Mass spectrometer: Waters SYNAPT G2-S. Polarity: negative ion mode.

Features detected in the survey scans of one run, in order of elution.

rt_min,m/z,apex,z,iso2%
10.53,274.882,2.1e2,-,-
10.55,218.986,3.0e2,-,-
10.55,865.606,2.2e2,-,-
10.55,301.119,2.1e2,-,-
10.55,102.957,2.1e2,-,-
10.57,778.505,8.9e2,1,-
10.58,571.280,2.7e2,-,-
10.60,837.574,8.5e2,1,-
10.60,779.506,3.8e2,-,-
10.60,233.973,3.3e2,-,-
10.60,804.565,2.2e2,-,-
10.60,212.983,2.0e2,-,-
10.62,599.313,3.2e2,-,-
10.65,776.550,3.5e2,-,-
10.65,200.997,3.3e2,-,-
10.65,567.018,2.7e2,-,-
10.65,491.350,2.4e2,-,-
10.65,316.944,2.3e2,-,-
10.65,254.957,2.1e2,-,-
10.66,453.390,3.3e2,-,-
10.66,114.934,3.0e2,-,-
10.66,353.031,3.0e2,-,-
10.68,411.181,1.5e3,-,-
10.68,256.845,3.7e2,-,-
10.68,435.247,3.1e2,-,-
10.68,160.018,3.1e2,-,-
10.68,187.007,2.5e2,-,-
10.70,409.202,2.4e3,1,-
10.70,776.553,2.3e2,1,-
10.70,269.045,2.1e2,-,-
10.71,218.985,2.2e2,-,-
10.71,206.898,2.0e2,-,-
10.73,280.166,8.7e2,-,-
10.73,337.037,3.0e2,-,-
10.75,200.993,4.8e2,-,-
10.75,209.079,2.8e2,-,-
10.75,213.015,2.2e2,-,-
10.77,377.158,8.8e2,-,-
10.77,599.314,3.8e2,-,-
10.77,259.994,3.7e2,-,-
10.77,409.097,3.6e2,-,-
10.77,378.008,2.7e2,-,-
10.77,530.068,2.4e2,-,-
10.78,365.138,2.8e2,-,-
10.78,306.821,2.6e2,-,-
10.78,477.086,2.5e2,-,-
10.80,312.173,4.4e2,-,-
10.80,367.129,3.2e2,-,-
10.80,257.047,2.9e2,-,-
10.80,397.075,2.4e2,-,-
10.80,319.157,2.2e2,-,-
10.85,253.050,2.8e2,-,-
10.85,183.012,2.8e2,-,-
10.85,491.358,2.6e2,-,-
10.85,339.124,2.5e2,-,-
10.85,145.923,2.3e2,-,-
10.86,267.152,2.2e2,-,-
10.86,454.948,2.2e2,-,-
10.88,207.994,5.3e2,-,-
10.88,383.313,4.7e2,-,-
10.88,198.863,2.1e2,-,-
10.90,244.975,4.3e2,-,-
10.90,483.235,2.5e2,-,-
10.90,357.154,2.5e2,-,-
10.90,179.882,2.3e2,-,-
10.91,389.159,4.1e2,-,-
10.91,307.193,2.4e2,-,-
10.93,321.172,3.3e3,1,6
10.93,313.109,2.3e2,-,-
10.93,196.983,2.2e2,-,-
10.93,326.184,2.1e2,-,-
10.93,453.123,2.0e2,-,-
10.95,567.015,3.2e2,-,-
10.95,369.177,2.2e2,-,-
10.95,367.150,2.1e2,-,-
10.97,421.183,5.1e2,-,-
10.97,421.096,2.2e2,-,-
10.98,597.299,2.6e2,-,-
11.01,333.134,2.1e2,-,-
11.03,232.976,4.0e2,-,-
11.03,367.357,2.8e2,-,-
11.05,467.280,1.3e3,1,20
11.05,149.994,2.7e2,-,-
11.05,339.127,2.3e2,-,-
11.05,188.987,2.1e2,-,-
11.08,259.995,2.6e2,-,-
11.10,489.210,5.5e2,-,-
11.10,465.211,3.5e2,-,-
11.10,521.147,2.9e2,-,-
11.10,253.049,2.4e2,-,-
11.11,397.201,8.3e2,-,-
11.11,393.103,3.8e2,-,-
11.11,214.964,2.4e2,-,-
11.11,830.583,2.3e2,-,-
11.13,322.044,3.3e2,-,-
11.13,201.859,2.3e2,-,-
11.13,505.181,2.1e2,-,-
11.13,313.111,2.1e2,-,-
11.15,323.188,1.5e3,1,-
11.15,378.154,3.7e2,-,-
